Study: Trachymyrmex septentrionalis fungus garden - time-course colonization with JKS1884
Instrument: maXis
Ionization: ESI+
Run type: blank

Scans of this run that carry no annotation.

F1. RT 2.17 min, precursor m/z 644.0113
190.016:0.05;
313.014:0.06;
474.822:0.05;
518.013:0.08;
582.012:0.07;
602.024:0.60;
603.026:0.15;
619.388:0.06;
619.977:0.07;
644.013:1.00

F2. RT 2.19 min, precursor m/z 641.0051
310.992:0.04;
455.984:0.04;
540.007:0.14;
571.762:0.04;
582.008:0.08;
602.019:1.00;
603.025:0.13;
619.959:0.05;
622.017:0.09;
641.014:0.18

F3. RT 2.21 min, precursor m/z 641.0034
246.995:0.06;
341.004:0.07;
457.973:0.07;
518.017:0.07;
519.999:0.07;
582.014:0.06;
602.025:1.00;
603.025:0.15;
638.988:0.07;
640.997:0.11

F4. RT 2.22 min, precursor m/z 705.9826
539.008:0.06;
562.014:0.07;
582.007:0.13;
602.016:0.67;
603.042:0.13;
622.015:0.09;
644.014:1.00;
645.041:0.07;
657.985:0.10;
705.978:0.42

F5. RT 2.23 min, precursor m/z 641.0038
290.014:0.05;
348.009:0.04;
353.952:0.05;
376.827:0.04;
518.003:0.11;
540.013:0.08;
582.024:0.06;
602.025:1.00;
603.014:0.14;
640.996:0.05

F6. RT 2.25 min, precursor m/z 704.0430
500.789:0.05;
582.000:0.04;
601.952:0.06;
602.021:0.32;
643.933:0.04;
644.008:1.00;
645.018:0.09;
657.967:0.04;
665.973:0.05;
685.982:0.14

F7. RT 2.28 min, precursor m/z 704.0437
179.062:0.07;
489.948:0.05;
582.021:0.08;
602.029:0.31;
622.029:0.09;
639.022:0.05;
644.011:1.00;
645.013:0.05;
646.033:0.08;
677.976:0.07

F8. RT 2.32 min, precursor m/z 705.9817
340.953:0.06;
582.022:0.08;
602.027:0.42;
603.042:0.07;
622.016:0.10;
644.010:1.00;
645.014:0.31;
646.019:0.07;
657.968:0.06;
705.982:0.40

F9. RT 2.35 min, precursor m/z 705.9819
351.988:0.07;
455.984:0.07;
582.023:0.12;
602.024:0.42;
603.016:0.08;
644.014:1.00;
645.028:0.11;
678.061:0.07;
680.003:0.06;
705.990:0.51

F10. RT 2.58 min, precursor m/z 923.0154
285.052:0.04;
301.072:1.00;
302.077:0.18;
304.062:0.04;
410.029:0.04;
424.181:0.05;
652.222:0.04;
789.995:0.05;
790.990:0.05;
923.017:0.61

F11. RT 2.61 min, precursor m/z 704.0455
211.017:0.07;
363.029:0.07;
397.072:0.07;
582.016:0.11;
602.031:0.19;
644.007:1.00;
645.009:0.19;
659.964:0.06;
679.982:0.14;
685.954:0.08

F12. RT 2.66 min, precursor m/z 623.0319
331.953:0.11;
393.970:0.22;
413.976:0.14;
415.972:0.13;
455.988:0.20;
475.993:0.23;
477.988:0.37;
540.005:1.00;
558.016:0.34;
623.032:0.88

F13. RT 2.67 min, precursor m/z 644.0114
206.975:0.08;
247.024:0.08;
455.983:0.08;
539.996:0.12;
562.000:0.14;
582.023:0.23;
602.018:0.73;
603.030:0.23;
640.968:0.08;
644.010:1.00

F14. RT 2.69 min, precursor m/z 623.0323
393.971:0.23;
413.977:0.13;
415.972:0.13;
455.987:0.20;
475.993:0.23;
477.990:0.39;
540.006:1.00;
541.010:0.12;
558.017:0.33;
623.032:0.93

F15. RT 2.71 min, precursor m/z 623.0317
331.953:0.12;
393.970:0.22;
413.975:0.14;
415.970:0.15;
455.986:0.21;
475.992:0.24;
477.988:0.38;
540.005:1.00;
558.016:0.32;
623.031:0.89

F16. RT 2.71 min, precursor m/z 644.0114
120.992:0.05;
226.976:0.06;
331.951:0.07;
393.973:0.07;
562.008:0.09;
582.014:0.09;
602.024:0.76;
603.032:0.12;
622.008:0.06;
644.010:1.00

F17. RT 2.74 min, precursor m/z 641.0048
228.972:0.04;
373.951:0.04;
475.998:0.06;
538.028:0.04;
540.002:0.05;
562.005:0.06;
582.008:0.05;
583.018:0.04;
602.020:1.00;
603.030:0.16

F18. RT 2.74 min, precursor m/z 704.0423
300.912:0.06;
386.911:0.06;
400.967:0.06;
474.850:0.06;
582.012:0.16;
602.028:0.30;
603.023:0.16;
644.016:1.00;
645.001:0.16;
657.974:0.09

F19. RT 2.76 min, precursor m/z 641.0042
413.971:0.06;
455.998:0.04;
518.000:0.07;
537.999:0.04;
582.015:0.16;
602.021:1.00;
602.940:0.04;
603.032:0.11;
604.028:0.08;
641.004:0.20

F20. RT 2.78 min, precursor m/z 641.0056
304.730:0.04;
455.991:0.04;
538.019:0.04;
540.009:0.04;
582.025:0.05;
601.941:0.03;
602.023:1.00;
603.026:0.12;
604.014:0.04;
640.998:0.14

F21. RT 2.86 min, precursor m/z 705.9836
310.923:0.06;
507.141:0.06;
602.021:0.45;
603.018:0.08;
644.013:1.00;
645.030:0.14;
657.990:0.08;
677.992:0.06;
685.972:0.11;
705.979:0.34

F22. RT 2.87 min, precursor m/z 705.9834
582.026:0.11;
591.989:0.07;
602.020:0.22;
613.978:0.06;
622.029:0.12;
643.936:0.11;
644.015:1.00;
646.007:0.08;
677.990:0.07;
705.993:0.30

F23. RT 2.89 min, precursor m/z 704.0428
138.997:0.07;
229.078:0.07;
323.129:0.07;
542.014:0.07;
582.009:0.07;
602.028:0.44;
622.032:0.13;
644.014:1.00;
645.018:0.14;
685.967:0.15

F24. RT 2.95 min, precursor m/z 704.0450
397.225:0.06;
455.991:0.08;
582.030:0.09;
602.025:0.14;
622.027:0.07;
643.936:0.07;
644.010:1.00;
645.042:0.06;
646.023:0.07;
685.970:0.15

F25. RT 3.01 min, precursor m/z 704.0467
449.046:0.06;
582.024:0.10;
602.011:0.19;
622.027:0.12;
644.015:1.00;
644.991:0.07;
645.028:0.12;
646.006:0.06;
659.978:0.05;
685.983:0.11

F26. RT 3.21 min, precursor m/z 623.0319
393.971:0.22;
413.976:0.14;
415.972:0.13;
455.986:0.19;
475.992:0.22;
477.988:0.37;
540.005:1.00;
541.009:0.11;
558.017:0.34;
623.032:0.92

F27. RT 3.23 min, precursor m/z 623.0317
331.954:0.12;
393.969:0.22;
413.977:0.14;
415.972:0.14;
455.986:0.19;
475.993:0.21;
477.989:0.35;
540.005:1.00;
558.016:0.34;
623.031:0.91

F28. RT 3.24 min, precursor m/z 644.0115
248.979:0.07;
517.995:0.09;
519.005:0.07;
540.008:0.12;
582.017:0.21;
602.025:1.00;
603.032:0.12;
637.985:0.11;
639.983:0.08;
644.016:0.74

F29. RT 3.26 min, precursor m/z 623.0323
393.970:0.22;
413.976:0.15;
415.973:0.13;
455.988:0.20;
475.993:0.21;
477.989:0.38;
540.006:1.00;
541.008:0.12;
558.017:0.33;
623.033:0.90

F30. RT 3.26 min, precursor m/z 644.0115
204.980:0.11;
455.985:0.16;
562.018:0.15;
582.018:0.11;
601.959:0.09;
602.020:0.71;
603.042:0.10;
604.047:0.09;
639.971:0.10;
644.012:1.00

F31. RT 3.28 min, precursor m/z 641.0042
444.982:0.04;
455.974:0.05;
518.001:0.08;
540.011:0.08;
582.031:0.08;
602.021:1.00;
603.015:0.20;
622.021:0.06;
637.969:0.06;
640.997:0.20

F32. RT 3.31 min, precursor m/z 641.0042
184.966:0.04;
267.079:0.03;
331.001:0.03;
393.920:0.03;
393.967:0.05;
540.019:0.07;
562.000:0.04;
602.023:1.00;
603.030:0.16;
622.040:0.04

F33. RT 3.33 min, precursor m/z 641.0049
341.228:0.04;
494.946:0.04;
518.002:0.10;
520.001:0.05;
540.013:0.06;
582.013:0.08;
602.021:1.00;
603.036:0.12;
637.963:0.04;
641.009:0.08

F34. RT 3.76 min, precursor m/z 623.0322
331.953:0.12;
393.971:0.24;
413.976:0.15;
415.973:0.14;
455.987:0.18;
475.994:0.24;
477.989:0.40;
540.006:1.00;
558.017:0.33;
623.032:0.98

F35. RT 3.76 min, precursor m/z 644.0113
265.942:0.07;
518.012:0.13;
519.012:0.07;
552.016:0.11;
562.002:0.17;
573.959:0.07;
602.020:1.00;
603.037:0.13;
617.979:0.07;
644.009:0.80

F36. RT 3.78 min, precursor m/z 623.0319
331.953:0.13;
393.970:0.22;
413.976:0.14;
415.971:0.14;
455.986:0.20;
475.992:0.22;
477.989:0.39;
540.005:1.00;
558.016:0.33;
623.032:0.96

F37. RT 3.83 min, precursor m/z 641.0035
222.949:0.05;
371.957:0.05;
456.008:0.06;
477.981:0.07;
478.027:0.06;
540.003:0.06;
546.233:0.05;
602.022:1.00;
603.029:0.23;
641.006:0.17

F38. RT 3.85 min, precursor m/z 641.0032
204.974:0.06;
289.131:0.05;
456.001:0.06;
478.841:0.06;
517.993:0.09;
540.013:0.09;
602.026:1.00;
603.025:0.06;
622.028:0.06;
641.007:0.21

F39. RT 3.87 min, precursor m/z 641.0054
402.362:0.04;
478.012:0.04;
491.947:0.04;
516.816:0.04;
540.006:0.09;
562.000:0.05;
582.018:0.11;
602.021:1.00;
603.035:0.16;
641.003:0.17

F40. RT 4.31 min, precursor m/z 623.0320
393.971:0.25;
413.976:0.13;
415.973:0.14;
455.987:0.22;
475.992:0.25;
477.989:0.39;
540.006:1.00;
541.009:0.13;
558.017:0.36;
623.032:0.93

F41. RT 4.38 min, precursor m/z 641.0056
324.989:0.10;
391.971:0.14;
404.013:0.08;
486.762:0.08;
540.027:0.08;
541.023:0.08;
582.039:0.09;
602.024:1.00;
603.029:0.16;
641.004:0.13

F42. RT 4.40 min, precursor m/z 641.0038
330.406:0.07;
419.039:0.06;
455.981:0.07;
458.046:0.06;
479.297:0.06;
582.014:0.15;
602.024:1.00;
603.022:0.18;
623.038:0.10;
641.003:0.08

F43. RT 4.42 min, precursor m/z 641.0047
215.018:0.05;
249.264:0.05;
456.987:0.04;
520.008:0.05;
542.009:0.05;
582.010:0.08;
602.023:1.00;
603.028:0.14;
637.998:0.04;
641.001:0.10

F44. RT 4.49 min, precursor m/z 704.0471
174.883:0.07;
247.097:0.06;
254.151:0.07;
303.191:0.06;
510.088:0.09;
586.783:0.06;
602.019:0.16;
610.347:0.07;
644.010:1.00;
644.984:0.07

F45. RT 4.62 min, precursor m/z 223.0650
98.942:0.19;
123.119:0.15;
157.032:0.20;
163.114:0.17;
169.034:0.21;
191.003:0.52;
192.002:0.41;
207.037:1.00;
208.032:0.28;
209.020:0.39

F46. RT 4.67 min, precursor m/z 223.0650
95.070:0.43;
123.068:0.38;
134.013:0.37;
136.082:0.30;
151.031:0.38;
166.992:0.64;
169.043:0.44;
191.006:0.72;
207.034:0.74;
209.012:1.00

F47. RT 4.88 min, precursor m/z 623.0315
331.954:0.12;
393.970:0.22;
413.976:0.15;
415.972:0.15;
455.988:0.19;
475.994:0.25;
477.989:0.41;
540.006:1.00;
558.016:0.34;
623.032:0.87

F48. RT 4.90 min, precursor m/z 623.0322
331.953:0.14;
393.970:0.22;
413.975:0.16;
415.971:0.14;
455.987:0.21;
475.993:0.23;
477.988:0.35;
540.006:1.00;
558.016:0.32;
623.032:0.88

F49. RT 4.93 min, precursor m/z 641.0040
146.095:0.08;
347.987:0.07;
384.017:0.08;
455.979:0.10;
518.015:0.16;
540.018:0.11;
582.024:0.08;
602.022:1.00;
603.039:0.08;
641.012:0.17

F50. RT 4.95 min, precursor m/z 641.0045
183.036:0.13;
383.153:0.07;
415.989:0.08;
428.214:0.08;
540.013:0.10;
582.025:0.18;
602.024:1.00;
603.029:0.17;
620.000:0.07;
641.007:0.12

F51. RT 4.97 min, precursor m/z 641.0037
199.824:0.08;
223.119:0.07;
338.999:0.07;
352.951:0.07;
456.000:0.07;
518.023:0.09;
540.002:0.07;
602.021:1.00;
603.034:0.15;
640.999:0.46

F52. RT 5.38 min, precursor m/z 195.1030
95.054:0.78;
111.052:0.17;
115.059:0.07;
119.072:0.07;
121.033:1.00;
122.037:0.22;
135.050:0.32;
139.045:0.13;
149.069:0.14;
151.041:0.07

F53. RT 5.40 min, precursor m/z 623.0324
331.953:0.12;
393.969:0.24;
413.977:0.13;
415.971:0.15;
455.986:0.20;
475.993:0.21;
477.989:0.38;
540.006:1.00;
558.016:0.31;
623.031:0.92

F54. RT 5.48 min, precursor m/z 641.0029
277.075:0.12;
377.208:0.09;
478.965:0.10;
478.999:0.12;
483.080:0.11;
562.017:0.10;
582.024:0.09;
596.747:0.10;
602.025:1.00;
617.970:0.12

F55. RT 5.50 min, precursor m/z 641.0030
193.088:0.19;
218.933:0.22;
244.109:0.15;
385.017:0.13;
540.023:0.16;
582.010:0.15;
601.950:0.19;
602.026:1.00;
603.043:0.16;
640.997:0.14

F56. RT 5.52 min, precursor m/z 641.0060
327.142:0.08;
367.194:0.09;
393.959:0.10;
452.980:0.09;
455.993:0.10;
508.309:0.10;
540.025:0.10;
582.017:0.12;
602.024:1.00;
603.022:0.19

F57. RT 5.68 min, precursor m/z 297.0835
95.024:0.10;
225.043:0.39;
248.997:0.10;
265.025:0.11;
266.997:0.56;
281.055:0.12;
283.032:1.00;
284.026:0.21;
285.021:0.14;
295.159:0.12

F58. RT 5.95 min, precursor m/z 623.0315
331.955:0.13;
393.970:0.26;
413.977:0.15;
415.973:0.13;
455.988:0.21;
475.993:0.24;
477.989:0.39;
540.006:1.00;
558.017:0.30;
623.033:0.89

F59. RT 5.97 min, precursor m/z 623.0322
331.953:0.12;
393.971:0.25;
413.977:0.14;
415.972:0.14;
455.988:0.20;
475.993:0.25;
477.990:0.40;
540.007:1.00;
558.017:0.35;
623.035:0.99

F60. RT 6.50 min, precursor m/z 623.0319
331.954:0.11;
393.969:0.25;
413.976:0.16;
415.973:0.15;
455.986:0.20;
475.993:0.22;
477.989:0.41;
540.005:0.99;
558.017:0.34;
623.032:1.00

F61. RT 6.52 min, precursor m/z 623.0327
393.970:0.24;
413.976:0.15;
415.973:0.14;
455.987:0.20;
475.993:0.23;
477.989:0.40;
540.005:1.00;
541.006:0.12;
558.017:0.33;
623.032:0.93

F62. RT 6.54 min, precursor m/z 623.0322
393.969:0.23;
413.975:0.16;
415.970:0.16;
455.986:0.22;
475.991:0.24;
477.988:0.39;
540.005:1.00;
541.008:0.13;
558.015:0.34;
623.031:0.91

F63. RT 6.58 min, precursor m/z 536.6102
177.124:0.04;
190.142:0.05;
198.074:0.03;
205.124:0.04;
277.046:0.04;
284.333:0.14;
500.027:0.04;
534.140:0.04;
534.585:0.04;
536.608:1.00

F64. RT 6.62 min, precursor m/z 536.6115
157.105:0.04;
181.086:0.05;
232.079:0.04;
284.337:0.16;
387.253:0.03;
400.075:0.04;
400.995:0.03;
533.394:0.04;
536.609:1.00

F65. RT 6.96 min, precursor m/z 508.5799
202.106:0.05;
243.024:0.06;
284.330:0.11;
325.213:0.05;
341.180:0.05;
429.219:0.05;
508.578:1.00

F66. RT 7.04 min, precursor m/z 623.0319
393.969:0.25;
413.976:0.14;
415.973:0.13;
455.988:0.22;
475.994:0.24;
477.989:0.40;
540.006:1.00;
541.009:0.12;
558.016:0.34;
623.032:0.96

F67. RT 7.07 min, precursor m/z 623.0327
331.953:0.14;
393.969:0.23;
413.977:0.16;
415.972:0.16;
455.986:0.19;
475.992:0.22;
477.989:0.39;
540.005:1.00;
558.016:0.35;
623.032:0.91

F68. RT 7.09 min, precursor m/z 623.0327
331.953:0.14;
393.969:0.23;
413.976:0.14;
415.972:0.15;
455.987:0.21;
475.994:0.24;
477.989:0.41;
540.006:1.00;
558.017:0.36;
623.033:0.90

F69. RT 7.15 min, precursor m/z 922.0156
123.121:0.04;
146.985:0.09;
161.023:0.03;
235.095:0.03;
267.008:0.04;
505.337:0.03;
603.540:0.08;
625.530:0.05;
808.582:0.10;
922.010:1.00

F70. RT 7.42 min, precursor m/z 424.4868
143.101:0.06;
184.077:0.05;
189.044:0.05;
205.025:0.05;
216.156:0.04;
238.149:0.04;
312.355:0.06;
364.126:0.05;
366.071:0.04;
424.489:1.00

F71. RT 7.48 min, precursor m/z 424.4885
114.132:0.06;
116.094:0.04;
123.050:0.04;
175.113:0.06;
185.083:0.07;
219.122:0.05;
229.192:0.04;
240.278:0.04;
285.176:0.04;
424.487:1.00

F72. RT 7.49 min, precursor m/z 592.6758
283.030:0.07;
289.931:0.08;
310.305:0.14;
334.235:0.06;
339.957:0.08;
405.245:0.06;
439.880:0.06;
492.521:0.06;
590.667:0.22;
592.668:1.00

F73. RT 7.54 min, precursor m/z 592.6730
95.091:0.05;
185.140:0.04;
199.086:0.04;
259.214:0.04;
270.292:0.04;
309.185:0.04;
327.196:0.04;
419.005:0.04;
590.609:0.05;
592.672:1.00

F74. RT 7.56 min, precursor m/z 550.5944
109.033:0.06;
267.266:0.19;
271.008:0.07;
275.139:0.06;
296.330:0.36;
307.116:0.06;
534.554:0.08;
548.601:0.08;
548.642:0.09;
550.597:1.00

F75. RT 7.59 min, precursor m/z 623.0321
331.954:0.14;
393.970:0.25;
413.977:0.16;
415.973:0.14;
455.987:0.22;
475.992:0.25;
477.988:0.43;
540.005:1.00;
558.016:0.33;
623.032:0.96

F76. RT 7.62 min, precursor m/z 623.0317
331.952:0.15;
393.970:0.24;
413.975:0.14;
415.970:0.14;
455.985:0.23;
475.993:0.22;
477.988:0.42;
540.006:1.00;
558.018:0.31;
623.033:0.91

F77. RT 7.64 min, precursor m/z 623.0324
331.952:0.12;
393.970:0.22;
413.976:0.13;
415.971:0.13;
455.985:0.19;
475.993:0.21;
477.989:0.38;
540.006:0.96;
558.016:0.34;
623.032:1.00

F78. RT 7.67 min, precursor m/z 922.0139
146.986:0.13;
175.147:0.10;
293.166:0.04;
296.178:0.04;
301.201:0.05;
337.268:0.09;
603.531:0.05;
677.997:0.04;
782.562:0.05;
922.012:1.00

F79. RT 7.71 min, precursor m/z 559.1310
223.064:0.10;
225.054:0.16;
226.043:0.08;
227.040:0.11;
287.009:0.08;
299.063:0.11;
301.058:0.12;
357.064:0.12;
358.067:0.08;
559.131:1.00

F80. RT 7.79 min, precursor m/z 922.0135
146.986:0.06;
164.996:0.05;
184.073:0.10;
337.272:0.17;
498.380:0.05;
626.530:0.07;
789.994:0.08;
790.513:0.07;
808.589:0.10;
922.016:1.00

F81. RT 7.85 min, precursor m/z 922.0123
146.983:0.13;
184.076:0.06;
337.271:0.21;
338.280:0.05;
536.609:0.06;
625.526:0.08;
782.564:0.05;
789.992:0.06;
808.590:0.05;
922.016:1.00

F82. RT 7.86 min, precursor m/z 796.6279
146.985:0.14;
184.075:1.00;
236.147:0.11;
495.355:0.04;
502.410:0.15;
513.363:0.05;
640.486:0.05;
762.620:0.09;
764.643:0.05;
778.615:0.13

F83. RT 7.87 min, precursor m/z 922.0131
164.926:0.06;
165.004:0.05;
221.116:0.05;
337.271:0.13;
577.341:0.05;
625.514:0.05;
626.538:0.04;
709.505:0.05;
808.570:0.05;
922.018:1.00

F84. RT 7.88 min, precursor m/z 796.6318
109.107:0.05;
146.983:0.12;
164.012:0.05;
184.075:1.00;
185.081:0.11;
502.406:0.18;
503.411:0.06;
762.626:0.06;
778.616:0.14;
780.640:0.05

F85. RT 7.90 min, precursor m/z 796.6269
146.984:0.16;
184.075:1.00;
236.151:0.12;
456.359:0.03;
484.396:0.05;
494.348:0.04;
502.415:0.15;
762.642:0.04;
778.619:0.05;
779.628:0.04

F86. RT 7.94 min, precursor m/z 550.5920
109.107:0.09;
242.287:0.08;
267.269:0.18;
284.336:0.12;
296.330:0.35;
297.332:0.08;
548.039:0.06;
548.577:0.08;
548.613:0.06;
550.595:1.00

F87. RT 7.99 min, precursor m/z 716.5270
135.122:0.09;
184.075:0.18;
239.238:0.11;
263.237:0.10;
265.248:0.14;
339.289:0.11;
575.502:1.00;
576.506:0.50;
577.521:0.32;
578.526:0.14

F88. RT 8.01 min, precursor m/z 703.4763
184.075:1.00;
207.097:0.12;
303.160:0.12;
335.220:0.10;
463.265:0.15;
487.263:0.35;
488.265:0.09;
557.349:0.10;
561.495:0.15;
575.356:0.11

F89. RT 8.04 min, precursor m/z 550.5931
211.204:0.06;
267.267:0.26;
282.315:0.08;
284.333:0.11;
296.331:0.30;
297.337:0.13;
300.328:0.06;
548.575:0.12;
548.610:0.10;
550.590:1.00

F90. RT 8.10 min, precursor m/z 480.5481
109.069:0.03;
116.077:0.03;
189.117:0.02;
312.351:0.03;
443.832:0.03;
464.501:0.02;
478.533:0.04;
480.548:1.00

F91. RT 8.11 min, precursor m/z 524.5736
267.270:0.13;
268.299:0.40;
270.322:0.14;
271.335:0.08;
272.298:0.16;
296.335:0.48;
301.331:0.08;
506.561:0.15;
522.599:1.00;
524.578:0.93

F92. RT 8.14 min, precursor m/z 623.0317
393.970:0.25;
413.976:0.16;
415.973:0.14;
455.986:0.22;
475.992:0.27;
477.989:0.43;
540.006:1.00;
541.007:0.13;
558.016:0.35;
623.033:0.91

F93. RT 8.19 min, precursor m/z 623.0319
393.971:0.23;
413.976:0.15;
415.974:0.12;
455.986:0.19;
475.993:0.20;
477.989:0.39;
540.005:1.00;
541.006:0.11;
558.016:0.28;
623.031:0.98

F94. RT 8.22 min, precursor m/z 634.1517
223.065:0.11;
224.064:0.07;
225.057:0.08;
227.042:0.07;
299.063:0.09;
301.059:0.09;
356.071:0.09;
357.070:0.14;
358.066:0.09;
634.152:1.00

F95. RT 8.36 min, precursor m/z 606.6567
95.055:0.03;
251.210:0.03;
267.266:0.09;
268.281:0.03;
323.326:0.08;
341.393:0.03;
604.563:0.03;
604.638:0.04;
604.699:0.04;
606.654:1.00

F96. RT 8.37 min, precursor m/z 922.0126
120.972:0.07;
164.009:0.15;
319.222:0.05;
337.270:0.10;
536.609:0.05;
600.511:0.05;
709.510:0.09;
752.571:0.10;
786.514:0.06;
922.016:1.00

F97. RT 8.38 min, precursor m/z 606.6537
194.059:0.04;
267.268:0.09;
268.267:0.05;
270.319:0.04;
296.326:0.05;
323.331:0.10;
352.400:0.04;
590.633:0.05;
604.638:0.06;
606.658:1.00

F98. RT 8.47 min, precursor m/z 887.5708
283.020:0.45;
283.997:0.19;
549.252:0.12;
591.261:1.00;
592.261:0.50;
593.265:0.14;
608.257:0.18;
609.269:0.63;
610.276:0.20;
887.568:0.14

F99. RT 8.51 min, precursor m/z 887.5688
283.018:0.19;
531.241:0.15;
549.240:0.12;
560.240:0.11;
591.260:1.00;
592.265:0.34;
608.259:0.22;
609.269:0.54;
610.273:0.26;
887.580:0.18

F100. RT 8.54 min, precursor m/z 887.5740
283.019:0.17;
531.239:0.11;
549.244:0.09;
559.228:0.07;
591.261:1.00;
592.263:0.42;
608.262:0.18;
609.271:0.47;
610.276:0.15;
887.570:0.14

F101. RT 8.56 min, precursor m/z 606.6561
95.090:0.03;
267.270:0.08;
284.331:0.03;
296.331:0.08;
298.309:0.05;
323.329:0.12;
352.398:0.05;
604.641:0.05;
604.678:0.03;
606.654:1.00

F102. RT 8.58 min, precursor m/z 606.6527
105.076:0.03;
123.123:0.03;
267.265:0.07;
268.274:0.03;
296.333:0.09;
323.325:0.09;
324.337:0.05;
352.389:0.04;
604.642:0.03;
606.655:1.00

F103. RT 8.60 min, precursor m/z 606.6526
267.268:0.11;
268.267:0.03;
296.335:0.06;
323.332:0.09;
324.347:0.04;
324.374:0.03;
340.385:0.03;
352.396:0.08;
513.180:0.03;
606.656:1.00

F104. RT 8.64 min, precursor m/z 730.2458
184.076:0.11;
306.278:0.06;
339.288:0.28;
340.291:0.06;
392.291:0.06;
589.554:1.00;
590.559:0.41;
591.562:0.07

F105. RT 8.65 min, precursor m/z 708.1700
223.067:0.09;
299.063:0.09;
300.063:0.08;
301.059:0.10;
355.070:0.09;
356.069:0.10;
357.067:0.17;
358.069:0.08;
361.026:0.12;
708.172:1.00

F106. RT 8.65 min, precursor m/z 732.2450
109.108:0.06;
184.074:0.57;
263.239:0.10;
306.281:0.17;
339.287:0.60;
340.293:0.19;
392.289:0.06;
589.553:1.00;
590.556:0.55;
591.559:0.16

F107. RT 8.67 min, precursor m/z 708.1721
184.075:0.18;
224.065:0.21;
299.069:0.15;
300.061:0.14;
301.058:0.19;
302.053:0.13;
357.063:0.26;
358.064:0.13;
361.025:0.16;
708.173:1.00

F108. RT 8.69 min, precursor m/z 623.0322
331.953:0.12;
393.970:0.24;
413.978:0.15;
415.972:0.14;
455.987:0.22;
475.992:0.22;
477.990:0.37;
540.007:0.99;
558.017:0.33;
623.032:1.00

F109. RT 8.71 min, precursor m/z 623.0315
393.970:0.21;
413.975:0.15;
415.973:0.13;
455.986:0.20;
475.993:0.23;
477.989:0.36;
540.005:0.97;
541.008:0.12;
558.016:0.35;
623.032:1.00

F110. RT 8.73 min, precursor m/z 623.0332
331.954:0.13;
393.969:0.25;
413.975:0.15;
415.971:0.16;
455.987:0.19;
475.992:0.23;
477.988:0.38;
540.004:1.00;
558.018:0.34;
623.032:0.92

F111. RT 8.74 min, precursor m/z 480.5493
97.073:0.02;
121.105:0.02;
172.204:0.03;
228.270:0.07;
256.301:0.10;
328.353:0.05;
356.383:0.04;
441.288:0.02;
478.544:0.02;
480.548:1.00

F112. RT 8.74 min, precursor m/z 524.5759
240.239:0.07;
268.299:0.50;
270.313:0.07;
282.318:0.08;
296.331:0.60;
297.343:0.06;
300.322:0.11;
506.558:0.10;
522.595:1.00;
524.578:0.77

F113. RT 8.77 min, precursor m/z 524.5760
267.268:0.08;
268.298:0.40;
269.310:0.11;
272.293:0.13;
296.330:0.36;
297.330:0.12;
300.318:0.08;
506.572:0.13;
522.589:1.00;
524.575:0.99

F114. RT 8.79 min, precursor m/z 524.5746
239.236:0.10;
268.295:0.44;
272.299:0.13;
296.331:0.58;
297.340:0.08;
352.386:0.08;
506.567:0.18;
507.568:0.09;
522.594:0.97;
524.575:1.00

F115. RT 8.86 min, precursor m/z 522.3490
159.122:0.16;
239.083:0.14;
239.242:0.19;
268.302:0.82;
270.303:0.19;
296.328:0.74;
297.333:0.25;
328.347:0.15;
506.554:0.23;
520.575:1.00

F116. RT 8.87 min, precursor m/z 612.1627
223.065:0.81;
224.062:0.15;
225.045:0.69;
226.048:0.14;
299.061:1.00;
300.068:0.20;
301.059:0.16;
355.069:0.58;
356.067:0.23;
609.668:0.16

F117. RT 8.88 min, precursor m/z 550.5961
223.059:0.03;
225.042:0.04;
267.270:0.10;
282.314:0.06;
284.337:0.05;
296.332:0.37;
297.332:0.08;
534.597:0.04;
548.609:0.07;
550.592:1.00

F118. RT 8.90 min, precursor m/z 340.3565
97.107:0.10;
116.111:0.11;
144.137:0.09;
182.123:0.07;
197.073:0.07;
203.090:0.07;
284.284:0.07;
293.039:0.07;
338.332:0.09;
340.355:1.00
